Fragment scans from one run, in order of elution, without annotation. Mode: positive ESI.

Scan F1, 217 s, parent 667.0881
| m/z | intensità |
| :-: | :-: |
| 251.936 | 7 |
| 269.989 | 7 |
| 289.966 | 9 |
| 331.955 | 11 |
| 336.944 | 8 |
| 351.959 | 11 |
| 370.948 | 8 |
| 414.961 | 15 |
| 475.998 | 7 |
| 477.994 | 9 |
| 621.934 | 8 |
| 622.030 | 100 |
| 623.004 | 8 |
| 623.036 | 15 |

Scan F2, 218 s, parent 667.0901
| m/z | intensità |
| :-: | :-: |
| 283.057 | 8 |
| 309.947 | 8 |
| 311.940 | 8 |
| 354.944 | 8 |
| 478.001 | 11 |
| 494.789 | 9 |
| 541.867 | 8 |
| 559.015 | 8 |
| 621.707 | 12 |
| 621.804 | 12 |
| 621.949 | 11 |
| 622.026 | 100 |
| 623.016 | 36 |
| 624.018 | 14 |

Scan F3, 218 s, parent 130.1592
| m/z | intensità |
| :-: | :-: |
| 120.978 | 4 |
| 130.160 | 100 |

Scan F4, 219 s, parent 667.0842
| m/z | intensità |
| :-: | :-: |
| 247.922 | 5 |
| 248.912 | 9 |
| 351.960 | 6 |
| 393.962 | 8 |
| 415.986 | 5 |
| 478.017 | 5 |
| 494.015 | 6 |
| 621.880 | 8 |
| 621.960 | 13 |
| 622.025 | 100 |
| 623.037 | 12 |
| 624.018 | 5 |
| 624.062 | 6 |
| 627.656 | 4 |

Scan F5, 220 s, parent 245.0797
| m/z | intensità |
| :-: | :-: |
| 100.075 | 17 |
| 173.994 | 25 |
| 183.108 | 15 |
| 184.157 | 28 |
| 203.038 | 100 |
| 217.938 | 20 |
| 227.121 | 23 |
| 228.229 | 15 |

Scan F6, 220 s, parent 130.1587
| m/z | intensità |
| :-: | :-: |
| 112.061 | 12 |
| 113.062 | 9 |
| 130.160 | 100 |

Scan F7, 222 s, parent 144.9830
| m/z | intensità |
| :-: | :-: |
| 116.954 | 12 |
| 121.968 | 100 |
| 144.980 | 59 |

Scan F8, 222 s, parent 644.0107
| m/z | intensità |
| :-: | :-: |
| 222.881 | 17 |
| 317.064 | 13 |
| 357.896 | 9 |
| 387.665 | 19 |
| 559.095 | 17 |
| 563.131 | 16 |
| 599.924 | 18 |
| 622.044 | 10 |
| 644.011 | 100 |

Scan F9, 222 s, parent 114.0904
| m/z | intensità |
| :-: | :-: |
| 90.952 | 23 |
| 108.960 | 32 |
| 114.093 | 100 |

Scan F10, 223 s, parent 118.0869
| m/z | intensità |
| :-: | :-: |
| 76.933 | 12 |
| 118.086 | 100 |

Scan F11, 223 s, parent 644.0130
| m/z | intensità |
| :-: | :-: |
| 236.040 | 7 |
| 304.829 | 10 |
| 440.003 | 10 |
| 524.976 | 14 |
| 532.875 | 5 |
| 644.013 | 100 |

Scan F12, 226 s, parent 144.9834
| m/z | intensità |
| :-: | :-: |
| 116.001 | 16 |
| 121.969 | 100 |
| 122.019 | 26 |
| 137.993 | 21 |
| 144.986 | 68 |

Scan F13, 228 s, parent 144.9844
| m/z | intensità |
| :-: | :-: |
| 103.962 | 14 |
| 121.963 | 47 |
| 122.030 | 12 |
| 128.164 | 5 |
| 144.984 | 100 |

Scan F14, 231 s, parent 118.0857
| m/z | intensità |
| :-: | :-: |
| 89.937 | 11 |
| 96.020 | 19 |
| 118.087 | 100 |

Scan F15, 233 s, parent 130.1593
| m/z | intensità |
| :-: | :-: |
| 130.007 | 9 |
| 130.087 | 33 |
| 130.118 | 9 |
| 130.157 | 100 |

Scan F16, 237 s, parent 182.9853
| m/z | intensità |
| :-: | :-: |
| 95.015 | 20 |
| 99.947 | 26 |
| 107.086 | 4 |
| 117.982 | 13 |
| 118.945 | 15 |
| 127.967 | 13 |
| 131.966 | 17 |
| 141.950 | 23 |
| 159.972 | 100 |
| 165.960 | 22 |
| 167.112 | 12 |
| 177.989 | 17 |
| 178.976 | 16 |

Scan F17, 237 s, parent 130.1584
| m/z | intensità |
| :-: | :-: |
| 130.056 | 9 |
| 130.092 | 23 |
| 130.160 | 100 |
| 130.359 | 3 |

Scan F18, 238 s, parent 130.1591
| m/z | intensità |
| :-: | :-: |
| 121.971 | 7 |
| 130.160 | 100 |

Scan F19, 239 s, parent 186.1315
| m/z | intensità |
| :-: | :-: |
| 75.026 | 7 |
| 79.025 | 7 |
| 128.089 | 5 |
| 142.999 | 7 |
| 145.109 | 7 |
| 146.106 | 6 |
| 163.117 | 100 |
| 173.850 | 6 |
| 178.997 | 7 |
| 181.124 | 7 |
| 186.130 | 67 |

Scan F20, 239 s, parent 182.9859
| m/z | intensità |
| :-: | :-: |
| 88.933 | 18 |
| 97.971 | 16 |
| 114.950 | 12 |
| 123.081 | 14 |
| 125.962 | 8 |
| 130.969 | 18 |
| 141.925 | 16 |
| 141.962 | 29 |
| 159.938 | 15 |
| 159.971 | 100 |
| 161.088 | 10 |
| 182.990 | 12 |

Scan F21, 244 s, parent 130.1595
| m/z | intensità |
| :-: | :-: |
| 84.080 | 7 |
| 130.160 | 100 |

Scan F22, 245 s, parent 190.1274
| m/z | intensità |
| :-: | :-: |
| 102.094 | 2 |
| 115.073 | 9 |
| 137.117 | 11 |
| 165.068 | 5 |
| 167.964 | 7 |
| 173.053 | 7 |
| 190.127 | 100 |

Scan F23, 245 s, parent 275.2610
| m/z | intensità |
| :-: | :-: |
| 91.054 | 22 |
| 105.069 | 41 |
| 117.071 | 44 |
| 135.081 | 23 |
| 143.099 | 21 |
| 150.049 | 21 |
| 165.079 | 23 |
| 178.079 | 40 |
| 179.093 | 19 |
| 191.080 | 61 |
| 205.102 | 30 |
| 218.115 | 43 |
| 233.128 | 100 |
| 238.235 | 20 |

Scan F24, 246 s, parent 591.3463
| m/z | intensità |
| :-: | :-: |
| 233.131 | 14 |
| 234.136 | 4 |
| 278.190 | 100 |
| 279.192 | 37 |

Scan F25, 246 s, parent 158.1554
| m/z | intensità |
| :-: | :-: |
| 99.057 | 17 |
| 106.955 | 14 |
| 158.152 | 100 |

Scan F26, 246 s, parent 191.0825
| m/z | intensità |
| :-: | :-: |
| 119.053 | 61 |
| 120.083 | 63 |
| 130.087 | 82 |
| 135.067 | 84 |
| 149.935 | 45 |
| 150.955 | 66 |
| 167.969 | 51 |
| 169.955 | 100 |
| 172.103 | 95 |
| 181.036 | 31 |
| 189.059 | 52 |

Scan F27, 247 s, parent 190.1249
| m/z | intensità |
| :-: | :-: |
| 98.128 | 5 |
| 102.091 | 24 |
| 112.124 | 16 |
| 152.965 | 4 |
| 166.971 | 13 |
| 190.126 | 100 |

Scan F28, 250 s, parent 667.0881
| m/z | intensità |
| :-: | :-: |
| 229.956 | 9 |
| 245.931 | 8 |
| 247.907 | 9 |
| 274.936 | 7 |
| 278.179 | 8 |
| 334.098 | 8 |
| 441.010 | 8 |
| 455.979 | 8 |
| 535.068 | 8 |
| 540.011 | 17 |
| 540.986 | 8 |
| 622.032 | 100 |
| 622.869 | 7 |
| 623.020 | 18 |

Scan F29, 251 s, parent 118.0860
| m/z | intensità |
| :-: | :-: |
| 117.958 | 11 |
| 118.087 | 100 |

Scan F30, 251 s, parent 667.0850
| m/z | intensità |
| :-: | :-: |
| 247.007 | 7 |
| 267.914 | 7 |
| 267.943 | 9 |
| 291.939 | 8 |
| 309.941 | 11 |
| 331.947 | 14 |
| 351.956 | 9 |
| 411.982 | 10 |
| 476.008 | 9 |
| 490.838 | 9 |
| 579.515 | 7 |
| 622.027 | 100 |
| 623.038 | 15 |
| 634.031 | 8 |

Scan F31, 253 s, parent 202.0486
| m/z | intensità |
| :-: | :-: |
| 94.933 | 13 |
| 163.110 | 13 |
| 185.153 | 8 |
| 194.999 | 13 |
| 197.993 | 16 |
| 202.048 | 100 |

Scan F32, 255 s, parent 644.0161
| m/z | intensità |
| :-: | :-: |
| 218.975 | 20 |
| 219.058 | 15 |
| 252.783 | 13 |
| 291.908 | 14 |
| 383.088 | 10 |
| 426.955 | 19 |
| 427.965 | 18 |
| 516.726 | 10 |
| 529.822 | 11 |
| 547.166 | 22 |
| 569.950 | 15 |
| 601.927 | 11 |
| 607.991 | 14 |
| 644.013 | 100 |

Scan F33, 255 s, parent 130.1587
| m/z | intensità |
| :-: | :-: |
| 75.026 | 8 |
| 121.925 | 4 |
| 121.963 | 5 |
| 130.157 | 100 |

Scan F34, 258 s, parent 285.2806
| m/z | intensità |
| :-: | :-: |
| 108.048 | 68 |
| 111.114 | 80 |
| 117.094 | 61 |
| 190.058 | 46 |
| 195.148 | 61 |
| 196.937 | 46 |
| 213.120 | 100 |
| 233.068 | 49 |
| 233.225 | 92 |
| 265.266 | 75 |
| 266.116 | 51 |
| 268.264 | 25 |
| 278.952 | 67 |

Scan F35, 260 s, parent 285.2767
| m/z | intensità |
| :-: | :-: |
| 117.094 | 26 |
| 161.129 | 16 |
| 169.019 | 11 |
| 209.115 | 20 |
| 225.033 | 19 |
| 229.207 | 13 |
| 266.249 | 15 |
| 268.269 | 25 |
| 283.225 | 20 |
| 285.275 | 100 |

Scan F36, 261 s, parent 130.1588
| m/z | intensità |
| :-: | :-: |
| 86.093 | 3 |
| 130.160 | 100 |

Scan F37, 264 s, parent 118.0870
| m/z | intensità |
| :-: | :-: |
| 76.926 | 13 |
| 118.087 | 100 |

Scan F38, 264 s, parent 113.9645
| m/z | intensità |
| :-: | :-: |
| 113.966 | 16 |
| 114.092 | 100 |

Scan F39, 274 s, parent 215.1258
| m/z | intensità |
| :-: | :-: |
| 133.966 | 56 |
| 172.943 | 100 |
| 175.046 | 87 |
| 193.988 | 33 |

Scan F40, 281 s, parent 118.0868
| m/z | intensità |
| :-: | :-: |
| 76.928 | 12 |
| 118.087 | 100 |

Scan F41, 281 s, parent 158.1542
| m/z | intensità |
| :-: | :-: |
| 114.073 | 16 |
| 140.120 | 16 |
| 142.970 | 16 |
| 158.156 | 100 |

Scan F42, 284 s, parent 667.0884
| m/z | intensità |
| :-: | :-: |
| 225.991 | 10 |
| 241.075 | 7 |
| 272.939 | 7 |
| 299.040 | 6 |
| 331.968 | 9 |
| 442.129 | 8 |
| 455.986 | 13 |
| 457.978 | 8 |
| 459.328 | 6 |
| 540.007 | 19 |
| 558.021 | 11 |
| 621.899 | 12 |
| 622.030 | 100 |
| 623.031 | 22 |

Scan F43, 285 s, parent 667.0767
| m/z | intensità |
| :-: | :-: |
| 96.027 | 14 |
| 232.894 | 14 |
| 253.926 | 13 |
| 289.938 | 9 |
| 290.931 | 12 |
| 291.923 | 9 |
| 311.945 | 11 |
| 317.051 | 9 |
| 480.900 | 11 |
| 574.957 | 9 |
| 620.927 | 15 |
| 621.958 | 21 |
| 622.033 | 100 |
| 623.036 | 49 |

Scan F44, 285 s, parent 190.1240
| m/z | intensità |
| :-: | :-: |
| 134.065 | 100 |
| 149.942 | 65 |

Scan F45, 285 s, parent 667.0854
| m/z | intensità |
| :-: | :-: |
| 229.921 | 5 |
| 245.951 | 6 |
| 247.936 | 6 |
| 250.910 | 5 |
| 287.949 | 5 |
| 289.944 | 11 |
| 353.958 | 9 |
| 387.805 | 6 |
| 393.982 | 9 |
| 418.963 | 6 |
| 476.001 | 5 |
| 621.902 | 16 |
| 622.024 | 100 |
| 623.024 | 9 |

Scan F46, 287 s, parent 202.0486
| m/z | intensità |
| :-: | :-: |
| 117.091 | 24 |
| 131.141 | 16 |
| 144.000 | 15 |
| 165.123 | 23 |
| 167.104 | 18 |
| 175.000 | 10 |
| 177.980 | 17 |
| 202.047 | 100 |

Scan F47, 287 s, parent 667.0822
| m/z | intensità |
| :-: | :-: |
| 96.927 | 6 |
| 168.004 | 7 |
| 186.963 | 8 |
| 314.926 | 6 |
| 331.947 | 7 |
| 455.997 | 10 |
| 456.973 | 9 |
| 475.992 | 8 |
| 540.010 | 22 |
| 610.183 | 8 |
| 611.038 | 8 |
| 622.021 | 100 |
| 623.041 | 13 |
| 642.048 | 7 |

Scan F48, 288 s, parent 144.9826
| m/z | intensità |
| :-: | :-: |
| 102.050 | 8 |
| 121.967 | 100 |
| 122.973 | 11 |
| 123.958 | 6 |
| 131.962 | 7 |
| 144.981 | 66 |

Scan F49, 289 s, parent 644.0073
| m/z | intensità |
| :-: | :-: |
| 227.120 | 11 |
| 286.989 | 17 |
| 369.163 | 14 |
| 369.201 | 12 |
| 398.817 | 12 |
| 550.970 | 16 |
| 628.871 | 13 |
| 644.010 | 100 |

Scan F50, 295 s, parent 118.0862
| m/z | intensità |
| :-: | :-: |
| 113.953 | 10 |
| 118.088 | 100 |

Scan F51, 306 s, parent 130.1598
| m/z | intensità |
| :-: | :-: |
| 86.081 | 2 |
| 113.057 | 2 |
| 130.160 | 100 |

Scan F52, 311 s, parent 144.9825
| m/z | intensità |
| :-: | :-: |
| 95.113 | 4 |
| 103.955 | 11 |
| 121.967 | 100 |
| 131.952 | 7 |
| 144.981 | 96 |

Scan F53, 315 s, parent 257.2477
| m/z | intensità |
| :-: | :-: |
| 90.053 | 84 |
| 103.069 | 54 |
| 125.101 | 100 |
| 145.131 | 54 |
| 174.155 | 68 |
| 196.964 | 62 |
| 202.802 | 25 |
| 205.202 | 70 |
| 219.200 | 46 |

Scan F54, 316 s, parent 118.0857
| m/z | intensità |
| :-: | :-: |
| 91.052 | 11 |
| 118.087 | 100 |

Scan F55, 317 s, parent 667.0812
| m/z | intensità |
| :-: | :-: |
| 175.108 | 7 |
| 228.907 | 12 |
| 244.920 | 8 |
| 246.918 | 5 |
| 366.967 | 5 |
| 371.968 | 6 |
| 397.087 | 6 |
| 407.835 | 6 |
| 425.215 | 5 |
| 475.978 | 14 |
| 540.911 | 5 |
| 622.026 | 100 |
| 622.880 | 6 |
| 623.025 | 7 |

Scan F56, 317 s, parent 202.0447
| m/z | intensità |
| :-: | :-: |
| 131.966 | 62 |
| 141.936 | 100 |
| 153.959 | 67 |

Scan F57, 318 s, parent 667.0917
| m/z | intensità |
| :-: | :-: |
| 129.044 | 7 |
| 229.916 | 7 |
| 240.992 | 7 |
| 243.944 | 7 |
| 247.935 | 7 |
| 301.073 | 8 |
| 311.928 | 7 |
| 447.972 | 9 |
| 479.022 | 8 |
| 502.208 | 7 |
| 621.917 | 16 |
| 622.021 | 100 |
| 623.024 | 24 |
| 623.998 | 7 |

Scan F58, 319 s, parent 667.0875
| m/z | intensità |
| :-: | :-: |
| 206.967 | 5 |
| 229.039 | 5 |
| 233.127 | 6 |
| 245.936 | 7 |
| 289.937 | 13 |
| 290.908 | 5 |
| 373.032 | 5 |
| 393.957 | 8 |
| 512.100 | 5 |
| 539.991 | 15 |
| 621.926 | 7 |
| 621.963 | 11 |
| 622.031 | 100 |
| 623.005 | 7 |

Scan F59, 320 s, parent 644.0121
| m/z | intensità |
| :-: | :-: |
| 152.903 | 8 |
| 250.766 | 19 |
| 267.123 | 19 |
| 361.866 | 21 |
| 405.823 | 15 |
| 417.150 | 18 |
| 438.080 | 24 |
| 566.757 | 12 |
| 583.991 | 10 |
| 617.242 | 7 |
| 641.089 | 7 |
| 644.011 | 100 |

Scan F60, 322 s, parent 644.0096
| m/z | intensità |
| :-: | :-: |
| 174.078 | 6 |
| 304.890 | 17 |
| 308.766 | 12 |
| 452.080 | 13 |
| 525.994 | 11 |
| 548.932 | 10 |
| 558.052 | 12 |
| 584.963 | 11 |
| 644.010 | 100 |

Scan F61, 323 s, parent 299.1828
| m/z | intensità |
| :-: | :-: |
| 95.085 | 30 |
| 97.092 | 22 |
| 107.969 | 16 |
| 113.129 | 18 |
| 125.084 | 18 |
| 141.090 | 13 |
| 149.138 | 20 |
| 151.147 | 16 |
| 177.176 | 16 |
| 239.240 | 40 |
| 240.241 | 22 |
| 257.249 | 100 |
| 265.221 | 17 |
| 297.242 | 15 |

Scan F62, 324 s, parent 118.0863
| m/z | intensità |
| :-: | :-: |
| 98.951 | 9 |
| 118.085 | 100 |

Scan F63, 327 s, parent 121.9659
| m/z | intensità |
| :-: | :-: |
| 90.944 | 17 |
| 121.966 | 100 |

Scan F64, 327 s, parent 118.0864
| m/z | intensità |
| :-: | :-: |
| 98.953 | 11 |
| 100.093 | 11 |
| 118.087 | 100 |

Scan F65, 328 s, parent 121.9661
| m/z | intensità |
| :-: | :-: |
| 98.948 | 21 |
| 113.969 | 17 |
| 121.966 | 100 |

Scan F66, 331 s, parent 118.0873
| m/z | intensità |
| :-: | :-: |
| 116.978 | 4 |
| 117.965 | 14 |
| 118.059 | 14 |
| 118.087 | 100 |
| 118.121 | 2 |

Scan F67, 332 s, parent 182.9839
| m/z | intensità |
| :-: | :-: |
| 97.960 | 21 |
| 97.971 | 17 |
| 106.938 | 26 |
| 113.964 | 22 |
| 123.049 | 17 |
| 131.959 | 16 |
| 132.972 | 8 |
| 141.952 | 27 |
| 159.967 | 100 |
| 160.974 | 27 |
| 177.976 | 17 |

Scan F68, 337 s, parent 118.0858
| m/z | intensità |
| :-: | :-: |
| 118.087 | 100 |
| 118.123 | 18 |

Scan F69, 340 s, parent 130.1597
| m/z | intensità |
| :-: | :-: |
| 102.095 | 6 |
| 113.063 | 5 |
| 130.159 | 100 |

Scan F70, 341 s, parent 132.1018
| m/z | intensità |
| :-: | :-: |
| 86.098 | 30 |
| 87.101 | 17 |
| 103.951 | 17 |
| 104.952 | 10 |
| 121.967 | 92 |
| 122.022 | 13 |
| 122.071 | 4 |
| 123.960 | 10 |
| 132.104 | 100 |

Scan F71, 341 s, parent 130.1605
| m/z | intensità |
| :-: | :-: |
| 86.096 | 5 |
| 120.023 | 7 |
| 121.968 | 5 |
| 130.159 | 100 |

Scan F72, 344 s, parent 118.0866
| m/z | intensità |
| :-: | :-: |
| 76.925 | 16 |
| 80.933 | 25 |
| 118.084 | 100 |

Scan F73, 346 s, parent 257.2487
| m/z | intensità |
| :-: | :-: |
| 89.062 | 11 |
| 101.056 | 12 |
| 187.169 | 3 |
| 197.148 | 12 |
| 201.162 | 8 |
| 217.147 | 6 |
| 223.127 | 7 |
| 239.236 | 7 |
| 241.177 | 6 |
| 257.248 | 100 |

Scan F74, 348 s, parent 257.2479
| m/z | intensità |
| :-: | :-: |
| 83.088 | 89 |
| 103.067 | 47 |
| 117.074 | 33 |
| 117.091 | 31 |
| 139.114 | 91 |
| 217.052 | 67 |
| 238.190 | 84 |
| 242.198 | 80 |
| 252.938 | 100 |

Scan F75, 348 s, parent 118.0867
| m/z | intensità |
| :-: | :-: |
| 118.088 | 100 |
| 118.125 | 9 |
| 118.342 | 3 |

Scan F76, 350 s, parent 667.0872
| m/z | intensità |
| :-: | :-: |
| 250.981 | 7 |
| 270.004 | 7 |
| 276.198 | 9 |
| 349.951 | 8 |
| 353.949 | 8 |
| 393.961 | 12 |
| 448.848 | 8 |
| 463.697 | 9 |
| 478.063 | 8 |
| 540.010 | 15 |
| 541.015 | 7 |
| 621.917 | 11 |
| 622.021 | 100 |
| 623.033 | 24 |

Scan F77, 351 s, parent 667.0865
| m/z | intensità |
| :-: | :-: |
| 113.061 | 9 |
| 118.074 | 7 |
| 177.106 | 7 |
| 269.941 | 8 |
| 285.934 | 7 |
| 416.004 | 7 |
| 540.007 | 12 |
| 558.022 | 10 |
| 600.945 | 8 |
| 621.923 | 8 |
| 622.033 | 100 |
| 623.023 | 9 |
| 624.049 | 15 |
| 625.060 | 7 |

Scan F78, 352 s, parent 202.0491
| m/z | intensità |
| :-: | :-: |
| 97.991 | 14 |
| 113.053 | 6 |
| 154.167 | 14 |
| 177.982 | 12 |
| 184.894 | 4 |
| 185.159 | 15 |
| 202.051 | 100 |

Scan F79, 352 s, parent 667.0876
| m/z | intensità |
| :-: | :-: |
| 251.979 | 6 |
| 269.932 | 7 |
| 316.939 | 7 |
| 332.930 | 6 |
| 371.971 | 12 |
| 393.985 | 9 |
| 415.970 | 11 |
| 418.997 | 6 |
| 476.001 | 8 |
| 495.967 | 7 |
| 516.827 | 6 |
| 558.017 | 11 |
| 622.033 | 100 |
| 623.031 | 16 |

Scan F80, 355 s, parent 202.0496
| m/z | intensità |
| :-: | :-: |
| 109.048 | 6 |
| 116.972 | 9 |
| 161.026 | 24 |
| 176.002 | 11 |
| 177.954 | 21 |
| 182.043 | 8 |
| 182.967 | 10 |
| 183.172 | 10 |
| 202.049 | 100 |

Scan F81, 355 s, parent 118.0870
| m/z | intensità |
| :-: | :-: |
| 98.949 | 25 |
| 118.087 | 100 |

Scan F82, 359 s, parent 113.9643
| m/z | intensità |
| :-: | :-: |
| 108.960 | 72 |
| 113.967 | 100 |

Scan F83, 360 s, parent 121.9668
| m/z | intensità |
| :-: | :-: |
| 98.934 | 10 |
| 113.958 | 9 |
| 121.967 | 100 |

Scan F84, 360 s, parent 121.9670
| m/z | intensità |
| :-: | :-: |
| 89.928 | 13 |
| 99.933 | 18 |
| 103.954 | 17 |
| 113.953 | 16 |
| 121.965 | 100 |

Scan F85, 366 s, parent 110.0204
| m/z | intensità |
| :-: | :-: |
| 86.512 | 29 |
| 98.513 | 100 |
| 99.946 | 14 |

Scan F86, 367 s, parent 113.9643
| m/z | intensità |
| :-: | :-: |
| 90.949 | 57 |
| 96.085 | 62 |
| 113.961 | 100 |

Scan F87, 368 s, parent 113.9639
| m/z | intensità |
| :-: | :-: |
| 81.996 | 100 |
| 103.947 | 52 |

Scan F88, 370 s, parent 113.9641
| m/z | intensità |
| :-: | :-: |
| 101.498 | 70 |
| 103.509 | 100 |

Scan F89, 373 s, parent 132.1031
| m/z | intensità |
| :-: | :-: |
| 85.949 | 8 |
| 86.101 | 29 |
| 87.101 | 7 |
| 105.947 | 6 |
| 121.967 | 91 |
| 132.105 | 100 |

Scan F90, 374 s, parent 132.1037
| m/z | intensità |
| :-: | :-: |
| 86.077 | 4 |
| 86.093 | 12 |
| 121.966 | 100 |
| 123.961 | 5 |
| 132.104 | 63 |

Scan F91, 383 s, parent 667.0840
| m/z | intensità |
| :-: | :-: |
| 132.990 | 23 |
| 254.931 | 16 |
| 280.142 | 22 |
| 352.947 | 20 |
| 366.132 | 19 |
| 366.183 | 15 |
| 455.987 | 19 |
| 456.999 | 19 |
| 537.985 | 16 |
| 540.010 | 22 |
| 557.998 | 24 |
| 609.048 | 16 |
| 622.029 | 100 |
| 623.037 | 21 |

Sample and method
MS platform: maXis
Run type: blank
Title: Staphylococcus healthy skin isolates
